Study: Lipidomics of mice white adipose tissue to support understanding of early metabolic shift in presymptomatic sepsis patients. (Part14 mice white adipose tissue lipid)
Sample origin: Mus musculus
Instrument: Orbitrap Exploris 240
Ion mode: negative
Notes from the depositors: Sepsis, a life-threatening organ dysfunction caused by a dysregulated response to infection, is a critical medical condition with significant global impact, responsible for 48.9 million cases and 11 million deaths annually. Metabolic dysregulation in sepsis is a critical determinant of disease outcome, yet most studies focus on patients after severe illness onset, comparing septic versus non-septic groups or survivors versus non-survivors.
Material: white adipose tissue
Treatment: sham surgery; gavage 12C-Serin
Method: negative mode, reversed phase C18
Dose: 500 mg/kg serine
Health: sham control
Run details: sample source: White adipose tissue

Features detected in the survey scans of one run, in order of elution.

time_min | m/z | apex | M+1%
6.40 | 956.518 | 6.0e4 | -
6.42 | 252.997 | 6.1e4 | -
6.43 | 204.974 | 1.1e5 | -
6.43 | 894.547 | 8.5e4 | -
6.43 | 242.898 | 7.1e4 | -
6.44 | 416.074 | 7.7e4 | -
6.44 | 418.071 | 6.8e4 | -
6.45 | 299.866 | 8.5e4 | -
6.46 | 494.106 | 9.4e4 | -
6.46 | 616.224 | 5.9e4 | 45
6.48 | 780.480 | 6.8e4 | 37
6.49 | 297.869 | 9.5e4 | -
6.49 | 780.042 | 6.9e4 | -
6.49 | 778.044 | 6.7e4 | -
6.50 | 244.895 | 6.5e4 | -
6.52 | 275.824 | 6.9e4 | -
6.52 | 228.846 | 6.3e4 | -
6.53 | 220.814 | 9.4e4 | -
6.53 | 273.827 | 7.2e4 | -
6.53 | 219.863 | 6.1e4 | -
6.54 | 223.839 | 9.1e4 | -
6.54 | 227.894 | 6.8e4 | -
6.55 | 341.913 | 8.0e4 | -
6.56 | 218.817 | 8.9e4 | -
6.56 | 391.887 | 7.7e4 | -
6.56 | 371.900 | 6.1e4 | -
6.57 | 771.146 | 2.6e5 | -
6.57 | 201.071 | 1.5e5 | -
6.57 | 259.934 | 8.6e4 | -
6.58 | 835.049 | 2.0e5 | -
6.58 | 837.051 | 1.7e5 | -
6.58 | 897.082 | 1.7e5 | -
6.58 | 762.508 | 1.4e5 | 65
6.58 | 504.135 | 1.3e5 | -
6.58 | 854.050 | 1.2e5 | -
6.58 | 867.128 | 1.1e5 | -
6.58 | 775.142 | 1.1e5 | -
6.59 | 868.048 | 3.7e5 | 66
6.59 | 731.176 | 3.0e5 | 63
6.59 | 203.074 | 2.9e5 | -
6.59 | 846.011 | 1.9e5 | -
6.59 | 754.177 | 1.8e5 | -
6.59 | 800.092 | 1.5e5 | -
6.59 | 819.015 | 1.5e5 | -
6.59 | 248.900 | 1.3e5 | -
6.59 | 848.008 | 9.0e4 | -
6.59 | 486.881 | 8.2e4 | -
6.60 | 806.041 | 4.9e5 | 67
6.60 | 773.068 | 4.9e5 | 62
6.60 | 886.053 | 3.4e5 | 70
6.60 | 833.122 | 2.5e5 | -
6.60 | 845.082 | 2.5e5 | 66
6.60 | 773.143 | 2.3e5 | -
6.60 | 772.147 | 2.1e5 | -
6.60 | 661.109 | 1.5e5 | -
6.60 | 920.124 | 1.3e5 | -
6.60 | 813.193 | 1.1e5 | -
6.60 | 845.013 | 1.1e5 | -
6.60 | 857.060 | 8.6e4 | -
6.61 | 842.147 | 4.2e5 | 77
6.61 | 896.081 | 3.0e5 | -
6.61 | 879.078 | 2.9e5 | -
6.61 | 880.076 | 2.6e5 | -
6.61 | 834.041 | 2.1e5 | -
6.61 | 836.053 | 1.8e5 | -
6.61 | 742.155 | 1.7e5 | -
6.61 | 294.885 | 1.4e5 | -
6.61 | 790.072 | 9.5e4 | -
6.61 | 743.149 | 7.9e4 | -
6.62 | 898.082 | 1.9e5 | 60
6.62 | 489.829 | 1.7e5 | -
6.62 | 352.853 | 1.6e5 | -
6.62 | 343.994 | 1.4e5 | -
6.62 | 205.988 | 1.4e5 | -
6.62 | 889.051 | 1.3e5 | -
6.62 | 231.931 | 1.2e5 | -
6.62 | 752.159 | 1.2e5 | -
6.62 | 618.785 | 1.2e5 | -
6.62 | 227.494 | 1.2e5 | -
6.62 | 433.872 | 9.6e4 | -
6.62 | 482.812 | 9.5e4 | -
6.64 | 730.178 | 4.0e5 | -
6.64 | 878.077 | 3.0e5 | -
6.64 | 521.083 | 3.0e5 | 38
6.64 | 642.127 | 2.6e5 | -
6.64 | 808.534 | 1.8e5 | -
6.64 | 774.143 | 1.2e5 | -
6.66 | 553.233 | 4.2e5 | 37
6.66 | 563.261 | 1.4e5 | -
6.66 | 223.840 | 1.1e5 | -
6.66 | 326.188 | 1.0e5 | -
6.66 | 323.900 | 6.3e4 | -
6.67 | 491.359 | 1.4e5 | -
6.67 | 554.869 | 6.3e4 | -
6.68 | 893.155 | 3.3e5 | 78
6.68 | 557.223 | 1.9e5 | -
6.68 | 803.103 | 1.1e5 | 59
6.68 | 219.863 | 8.5e4 | -
6.68 | 234.761 | 6.8e4 | -
6.68 | 968.101 | 6.6e4 | -
